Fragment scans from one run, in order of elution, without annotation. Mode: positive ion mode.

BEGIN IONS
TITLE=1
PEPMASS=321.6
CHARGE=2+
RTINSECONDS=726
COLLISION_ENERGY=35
130.1 72
131.2 4
231.2 6
247.7 7
256.8 100
257.8 9
280.6 5
289.7 21
290.8 5
312.5 51
383.1 76
384.2 10
385.3 8
423.2 7
512.2 54
513.2 11
514.3 6
552.1 10
END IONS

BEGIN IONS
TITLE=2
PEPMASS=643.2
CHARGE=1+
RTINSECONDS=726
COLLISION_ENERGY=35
383.2 100
384.2 44
385.2 29
495.1 4
512.2 82
513.2 56
514.1 29
623.2 10
624.2 12
625.4 6
END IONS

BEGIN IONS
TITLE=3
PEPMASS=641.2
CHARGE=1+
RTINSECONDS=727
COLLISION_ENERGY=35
383.2 100
384.1 16
423.1 4
494.3 6
512.2 74
513.2 12
623.2 15
END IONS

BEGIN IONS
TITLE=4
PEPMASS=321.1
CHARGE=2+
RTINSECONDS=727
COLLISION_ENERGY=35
130.1 80
238.8 9
247.6 8
256.7 100
257.7 8
280.8 7
289.8 32
312.5 53
313.3 7
383.2 98
384.3 12
385.3 7
423.3 10
512.3 55
513.2 13
552.3 10
END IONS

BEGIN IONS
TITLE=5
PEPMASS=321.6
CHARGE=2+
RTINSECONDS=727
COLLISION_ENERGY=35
130.1 83
131.1 5
238.8 5
247.8 8
256.8 100
257.7 7
289.6 16
290.3 11
312.5 51
313.3 10
383.1 79
384.2 15
385.3 7
423.3 8
512.2 62
513.2 14
514.1 5
552.2 11
END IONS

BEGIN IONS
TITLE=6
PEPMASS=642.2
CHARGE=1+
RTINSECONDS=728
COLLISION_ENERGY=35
383.1 100
384.2 19
385.3 9
494.2 6
512.2 93
513.2 16
514.2 6
623.2 15
624.2 5
END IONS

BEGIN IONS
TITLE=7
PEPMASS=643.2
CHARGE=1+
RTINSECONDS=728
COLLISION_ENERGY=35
383.3 91
384.2 41
385.2 27
494.2 5
512.2 100
513.2 42
514.1 23
623.3 14
624.3 10
625.3 5
END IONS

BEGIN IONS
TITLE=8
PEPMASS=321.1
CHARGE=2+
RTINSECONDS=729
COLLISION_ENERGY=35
130.1 75
231.2 5
238.7 6
247.8 9
256.7 100
257.7 11
276.8 6
289.7 31
312.5 52
313.3 16
383.2 88
384.2 12
385.1 13
423.1 8
512.2 60
513.2 10
514.2 5
552.3 8
END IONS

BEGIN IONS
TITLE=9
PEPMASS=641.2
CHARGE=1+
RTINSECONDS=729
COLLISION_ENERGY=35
383.2 100
384.3 13
494.3 6
512.2 67
513.2 12
623.3 17
END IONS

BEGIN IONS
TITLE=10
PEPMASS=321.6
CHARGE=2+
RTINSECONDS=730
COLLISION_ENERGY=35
130.1 77
131.1 5
193.1 5
238.7 5
247.7 9
256.7 100
257.7 9
289.7 26
312.5 47
313.4 10
383.2 79
384.2 10
385.2 8
423.2 10
512.2 55
513.2 10
514.2 6
552.2 12
END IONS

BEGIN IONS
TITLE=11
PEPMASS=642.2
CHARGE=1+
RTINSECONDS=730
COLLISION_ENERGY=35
383.2 100
384.2 19
385.2 11
512.2 99
513.2 21
514.3 8
623.3 18
END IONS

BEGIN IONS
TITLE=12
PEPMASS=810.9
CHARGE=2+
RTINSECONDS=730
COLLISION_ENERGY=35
665.9 18
666.7 22
680.1 90
681.0 20
722.5 14
723.1 13
728.3 9
736.4 83
737.1 100
788.2 29
793.1 7
994.5 6
1065.7 13
1066.6 9
1164.6 31
1165.7 16
1221.7 15
1222.7 10
END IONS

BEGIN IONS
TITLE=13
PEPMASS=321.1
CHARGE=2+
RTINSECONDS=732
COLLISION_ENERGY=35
130.1 74
131.0 4
247.7 6
256.8 100
257.7 9
280.9 9
289.8 22
312.6 39
313.4 9
383.2 72
384.2 11
385.3 7
423.2 9
512.2 48
513.2 8
514.2 6
552.2 9
END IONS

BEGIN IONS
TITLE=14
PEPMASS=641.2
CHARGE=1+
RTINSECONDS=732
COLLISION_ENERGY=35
383.2 100
384.3 13
494.2 5
512.1 77
513.2 12
552.1 4
623.3 18
624.3 8
END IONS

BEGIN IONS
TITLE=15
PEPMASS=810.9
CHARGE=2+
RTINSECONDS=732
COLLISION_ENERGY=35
666.2 21
680.2 65
681.1 13
722.4 7
723.2 10
727.7 6
736.1 7
736.7 100
737.7 19
787.9 7
788.6 10
793.3 8
1065.5 7
1066.5 6
1164.7 19
1165.6 11
1221.6 11
1222.7 7
END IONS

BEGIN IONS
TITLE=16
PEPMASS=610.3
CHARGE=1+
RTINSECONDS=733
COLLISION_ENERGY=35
195.1 15
236.2 10
365.3 14
366.4 5
368.3 10
395.4 5
397.3 100
398.3 26
399.3 4
434.3 4
436.2 13
448.3 82
449.3 23
450.2 5
577.4 26
578.4 8
END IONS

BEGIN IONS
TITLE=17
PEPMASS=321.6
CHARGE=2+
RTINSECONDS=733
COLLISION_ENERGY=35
130.1 85
131.2 7
193.2 5
238.8 5
247.6 6
256.7 100
257.7 10
289.8 27
312.5 52
313.4 21
383.2 89
384.2 15
385.1 9
423.1 8
512.2 60
513.2 11
514.2 6
552.2 14
END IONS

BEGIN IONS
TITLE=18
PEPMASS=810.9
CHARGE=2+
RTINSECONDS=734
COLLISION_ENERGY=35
666.1 17
667.0 4
679.9 29
680.6 34
722.6 17
736.7 100
737.7 15
788.1 18
994.6 4
1065.6 9
1066.6 6
1164.6 18
1165.7 13
1221.6 8
1222.6 5
END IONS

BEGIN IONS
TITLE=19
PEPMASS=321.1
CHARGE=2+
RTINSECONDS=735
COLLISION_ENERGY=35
130.2 93
193.2 8
247.6 7
256.6 96
257.3 34
280.7 7
289.7 30
304.4 6
312.5 51
313.2 8
383.1 100
384.2 18
385.3 10
423.3 9
512.2 62
513.3 11
514.3 7
552.2 15
END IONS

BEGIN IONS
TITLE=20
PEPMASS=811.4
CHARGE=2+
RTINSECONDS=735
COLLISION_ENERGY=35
666.0 13
666.8 6
680.1 53
681.0 12
722.4 7
723.1 9
727.7 5
736.6 100
737.6 24
788.2 16
793.6 7
1065.5 8
1066.6 4
1164.6 18
1165.6 12
1166.7 5
1221.7 7
1222.7 6
END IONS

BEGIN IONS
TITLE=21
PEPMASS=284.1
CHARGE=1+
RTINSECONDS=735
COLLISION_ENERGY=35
152.1 100
153.2 5
END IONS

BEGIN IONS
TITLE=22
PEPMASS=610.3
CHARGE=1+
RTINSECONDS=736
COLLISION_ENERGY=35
195.2 18
236.2 10
365.3 11
368.3 11
395.6 4
396.6 7
397.3 98
398.3 22
436.2 17
448.3 100
449.3 27
450.4 5
577.4 26
578.4 9
END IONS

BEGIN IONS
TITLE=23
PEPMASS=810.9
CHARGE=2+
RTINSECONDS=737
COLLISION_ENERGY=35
665.9 10
666.6 10
680.1 55
681.1 14
722.7 18
736.7 100
737.6 14
788.0 11
788.8 8
793.2 9
1065.5 9
1066.6 5
1164.7 17
1165.6 9
1166.7 4
1221.7 9
1222.7 5
END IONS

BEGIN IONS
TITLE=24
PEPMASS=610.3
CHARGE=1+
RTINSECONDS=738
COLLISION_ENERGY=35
195.1 14
224.3 4
236.3 7
365.3 12
366.4 5
368.3 13
397.3 94
398.3 24
399.2 5
436.3 15
448.3 100
449.3 21
577.3 25
578.4 8
592.6 4
END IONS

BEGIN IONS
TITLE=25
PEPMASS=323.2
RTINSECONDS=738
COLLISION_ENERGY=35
130.1 15
193.1 8
212.2 4
238.2 55
239.2 10
257.1 27
257.9 6
264.2 39
265.2 6
268.2 100
290.4 8
304.2 5
313.0 10
END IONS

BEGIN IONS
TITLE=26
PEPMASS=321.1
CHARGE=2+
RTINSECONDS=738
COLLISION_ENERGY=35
130.1 74
193.2 12
247.8 6
256.8 100
257.7 18
280.6 6
289.6 18
290.4 6
303.2 7
312.5 56
313.3 15
383.2 91
384.2 18
385.2 13
423.2 9
512.1 53
513.2 15
552.3 8
END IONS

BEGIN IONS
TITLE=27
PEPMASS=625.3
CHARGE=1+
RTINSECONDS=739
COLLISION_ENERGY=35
195.3 5
381.2 10
395.4 15
396.4 4
411.4 6
412.4 5
413.3 68
414.3 8
450.4 4
494.2 13
593.4 18
594.4 5
607.3 100
608.3 49
609.5 5
END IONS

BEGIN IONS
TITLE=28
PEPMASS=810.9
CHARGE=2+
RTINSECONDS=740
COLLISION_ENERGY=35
666.2 28
667.0 5
680.2 91
681.0 20
722.8 16
727.7 8
736.5 100
737.1 73
738.0 6
788.2 25
793.7 5
994.5 7
1065.6 16
1066.6 4
1164.6 22
1165.7 17
1221.6 14
1222.7 11
END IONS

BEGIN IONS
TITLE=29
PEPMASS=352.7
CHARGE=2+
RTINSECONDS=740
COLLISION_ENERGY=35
335.5 37
336.4 12
344.3 100
389.3 6
END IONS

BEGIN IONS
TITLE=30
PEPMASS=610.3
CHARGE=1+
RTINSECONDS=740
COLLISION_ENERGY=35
195.2 13
236.2 7
365.3 12
368.2 9
396.4 5
397.3 100
398.3 22
436.2 11
448.3 90
449.3 26
577.4 24
578.4 7
END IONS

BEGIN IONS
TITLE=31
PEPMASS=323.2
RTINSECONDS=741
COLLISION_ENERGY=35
130.1 8
193.2 9
212.2 5
238.2 36
239.1 7
257.3 8
264.2 19
268.2 100
313.4 11
END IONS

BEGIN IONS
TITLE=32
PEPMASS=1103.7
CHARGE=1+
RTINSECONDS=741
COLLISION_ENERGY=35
339.3 7
485.4 8
486.4 10
607.3 15
632.5 12
647.3 28
648.4 10
665.3 100
666.4 32
667.5 6
834.4 8
891.5 6
892.5 18
1043.4 33
1044.5 27
1045.7 6
1083.7 22
1084.7 10
END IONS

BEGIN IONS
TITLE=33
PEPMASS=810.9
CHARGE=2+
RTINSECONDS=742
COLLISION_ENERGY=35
666.1 14
667.0 6
680.1 60
681.1 11
722.7 17
727.8 7
736.7 100
737.5 19
788.2 15
793.2 8
994.6 4
1065.5 7
1066.6 4
1164.6 18
1165.6 13
1221.7 7
1222.7 6
END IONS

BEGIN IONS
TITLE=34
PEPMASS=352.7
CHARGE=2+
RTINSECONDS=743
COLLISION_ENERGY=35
170.2 4
335.5 37
336.4 14
344.3 100
389.2 6
END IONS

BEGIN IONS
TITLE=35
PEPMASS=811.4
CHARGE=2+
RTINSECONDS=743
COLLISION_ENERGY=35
665.9 8
666.6 8
680.1 57
681.0 12
722.7 17
723.7 6
727.7 8
736.6 100
737.6 21
788.3 14
793.8 7
994.5 5
1065.6 8
1066.6 5
1164.6 21
1165.6 9
1166.6 6
1221.7 7
END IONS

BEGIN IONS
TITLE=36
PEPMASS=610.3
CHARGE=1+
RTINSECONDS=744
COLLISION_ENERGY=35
195.2 14
236.3 7
365.2 10
368.3 11
397.3 93
398.3 25
436.2 13
448.3 100
449.4 24
450.3 5
577.4 21
578.4 7
593.5 5
END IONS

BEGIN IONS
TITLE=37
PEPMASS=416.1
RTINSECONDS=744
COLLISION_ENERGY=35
150.1 85
151.1 7
168.2 100
169.1 6
END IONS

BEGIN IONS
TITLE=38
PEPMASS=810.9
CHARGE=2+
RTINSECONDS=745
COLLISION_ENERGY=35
665.9 12
666.7 15
679.9 49
680.6 44
722.8 21
727.8 8
736.4 85
737.1 100
788.1 23
793.4 6
794.1 7
994.6 7
1065.6 15
1066.6 10
1164.6 29
1165.6 16
1221.7 11
1222.7 9
END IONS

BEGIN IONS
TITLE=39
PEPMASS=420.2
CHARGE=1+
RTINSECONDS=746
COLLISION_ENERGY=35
127.0 12
145.3 7
156.2 26
187.0 6
276.2 7
309.7 6
358.2 24
359.4 11
360.2 12
364.5 9
381.7 9
384.3 87
385.3 16
401.5 8
402.3 100
403.3 14
407.8 63
409.1 7
END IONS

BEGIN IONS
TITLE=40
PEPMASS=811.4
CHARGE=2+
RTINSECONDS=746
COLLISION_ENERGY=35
666.1 23
679.9 52
680.6 53
681.5 9
722.7 21
723.5 7
727.8 12
736.4 95
737.2 100
788.0 18
788.7 17
793.3 9
994.6 8
1065.6 16
1164.6 30
1165.6 20
1221.7 13
1222.7 8
END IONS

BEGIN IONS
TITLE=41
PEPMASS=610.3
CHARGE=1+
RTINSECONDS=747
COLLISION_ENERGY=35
195.2 13
236.1 8
365.2 10
366.3 5
368.2 8
395.3 4
397.2 100
398.3 21
436.2 12
448.3 88
449.3 23
577.3 20
578.4 8
END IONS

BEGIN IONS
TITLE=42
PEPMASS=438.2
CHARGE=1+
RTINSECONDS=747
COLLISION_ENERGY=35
420.2 100
421.3 17
END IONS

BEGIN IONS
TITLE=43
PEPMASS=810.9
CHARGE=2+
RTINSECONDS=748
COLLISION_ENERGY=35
308.2 4
665.9 10
666.5 10
680.2 56
681.2 7
722.8 18
727.8 7
736.7 100
737.5 15
788.1 18
789.2 6
793.6 7
1065.6 9
1066.6 5
1164.6 20
1165.6 15
1221.7 8
1222.6 7
END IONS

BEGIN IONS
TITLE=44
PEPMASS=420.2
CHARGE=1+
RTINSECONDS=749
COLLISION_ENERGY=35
127.1 19
156.1 16
204.4 11
212.3 9
271.0 13
276.2 10
332.3 14
338.8 9
356.7 10
358.3 38
366.4 9
381.1 10
383.3 18
384.3 70
385.3 13
402.3 100
403.3 14
407.6 38
END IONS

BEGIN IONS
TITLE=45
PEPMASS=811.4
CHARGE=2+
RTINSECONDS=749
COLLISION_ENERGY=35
665.9 11
666.7 15
680.1 91
681.1 20
722.7 20
727.7 9
736.5 100
737.2 85
787.9 17
788.7 11
793.2 9
794.2 7
994.6 7
1065.5 13
1164.6 30
1165.6 20
1221.6 13
1222.7 12
END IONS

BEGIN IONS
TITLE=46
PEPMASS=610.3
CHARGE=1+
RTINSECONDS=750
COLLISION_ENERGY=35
195.2 13
236.2 8
365.3 11
368.2 10
397.2 100
398.3 27
436.2 15
448.3 86
449.3 23
577.4 23
578.4 7
592.3 4
END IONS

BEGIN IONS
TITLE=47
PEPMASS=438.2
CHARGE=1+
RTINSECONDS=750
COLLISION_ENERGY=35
420.2 100
421.2 19
END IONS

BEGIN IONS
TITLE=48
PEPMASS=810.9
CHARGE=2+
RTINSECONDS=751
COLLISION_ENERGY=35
666.1 18
666.9 4
679.9 31
680.6 30
722.8 17
727.6 6
736.7 100
737.7 14
788.2 16
789.1 5
793.3 6
1065.6 9
1066.6 5
1164.6 17
1165.6 11
1221.7 8
1222.7 4
END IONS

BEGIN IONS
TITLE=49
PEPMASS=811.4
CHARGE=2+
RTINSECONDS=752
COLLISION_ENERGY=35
666.1 17
680.2 53
681.1 11
722.7 15
727.8 5
736.7 100
737.6 16
788.2 14
789.2 5
793.7 8
994.5 4
1065.5 10
1066.7 5
1164.6 16
1165.6 11
1221.6 8
1222.7 5
END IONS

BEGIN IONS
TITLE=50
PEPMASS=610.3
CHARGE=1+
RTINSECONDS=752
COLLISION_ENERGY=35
174.1 4
195.2 15
236.2 7
365.3 16
366.4 6
368.3 9
395.5 6
397.3 100
398.3 20
436.2 11
448.2 93
449.3 23
450.3 5
577.3 24
578.3 8
END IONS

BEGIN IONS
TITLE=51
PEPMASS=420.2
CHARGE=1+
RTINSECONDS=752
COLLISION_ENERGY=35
171.3 9
212.2 9
240.3 10
272.6 8
296.2 7
356.8 100
358.3 10
359.3 12
373.2 14
375.6 31
384.3 28
385.1 49
389.4 8
399.9 8
401.3 18
402.2 91
402.9 7
407.7 15
END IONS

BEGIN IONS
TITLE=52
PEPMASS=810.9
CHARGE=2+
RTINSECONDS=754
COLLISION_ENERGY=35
666.1 30
680.1 100
681.2 15
722.6 11
723.4 5
727.8 13
736.4 82
737.1 81
738.1 8
788.1 23
793.5 9
1065.7 11
1066.7 7
1164.7 29
1165.7 21
1166.8 6
1221.7 12
1222.7 9
END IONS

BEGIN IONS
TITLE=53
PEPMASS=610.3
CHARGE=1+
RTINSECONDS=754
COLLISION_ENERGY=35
195.1 14
236.1 9
365.3 13
366.3 4
368.2 9
397.2 100
398.3 21
436.2 11
448.3 84
449.3 18
450.4 4
577.3 21
578.4 10
END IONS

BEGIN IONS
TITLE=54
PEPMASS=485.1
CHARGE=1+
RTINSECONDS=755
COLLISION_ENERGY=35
146.2 12
305.1 9
323.1 100
END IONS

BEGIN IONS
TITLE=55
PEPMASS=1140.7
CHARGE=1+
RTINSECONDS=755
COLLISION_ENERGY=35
915.6 5
1010.5 8
1081.7 100
1082.8 60
1083.7 25
1084.7 6
1121.7 40
1122.8 24
1123.8 14
END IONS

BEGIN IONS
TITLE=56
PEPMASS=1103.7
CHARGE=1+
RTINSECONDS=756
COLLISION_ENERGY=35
339.3 5
485.4 13
486.3 9
607.3 9
647.4 24
648.4 7
665.4 100
666.4 38
667.5 10
745.5 5
859.4 6
891.7 8
892.5 13
1043.5 43
1044.5 16
1045.5 6
1083.8 21
1084.7 19
END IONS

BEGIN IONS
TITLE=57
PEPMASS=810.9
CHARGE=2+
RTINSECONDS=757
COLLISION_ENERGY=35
666.2 16
680.1 59
681.0 14
722.4 11
723.1 9
736.7 100
737.6 19
788.2 15
789.1 4
793.1 7
994.5 5
1065.6 8
1066.6 4
1164.7 21
1165.6 10
1166.6 5
1221.7 9
1222.6 5
END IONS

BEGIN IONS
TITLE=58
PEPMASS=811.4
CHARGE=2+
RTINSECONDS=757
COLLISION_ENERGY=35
665.9 10
666.6 12
680.1 64
681.1 11
722.7 15
727.9 7
736.7 100
737.6 26
788.1 15
792.9 5
793.6 6
1065.6 7
1066.7 5
1164.6 20
1165.6 13
1166.6 4
1221.6 6
1222.6 5
END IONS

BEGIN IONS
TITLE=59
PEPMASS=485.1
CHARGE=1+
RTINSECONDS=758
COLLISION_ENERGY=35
146.2 15
305.1 8
323.0 100
END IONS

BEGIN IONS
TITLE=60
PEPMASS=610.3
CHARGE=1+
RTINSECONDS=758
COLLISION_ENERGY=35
195.1 19
236.2 11
365.3 13
366.3 5
368.3 10
397.3 100
398.3 21
436.2 12
448.3 98
449.3 24
450.3 4
577.3 23
578.3 8
592.3 5
END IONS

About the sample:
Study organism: Glycine max
Acquired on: LTQ-FT (Thermo Fisher Scientific)
Sample: tissue: green seed; organism: Glycine max; cultivar: Kamogawashichiri
Data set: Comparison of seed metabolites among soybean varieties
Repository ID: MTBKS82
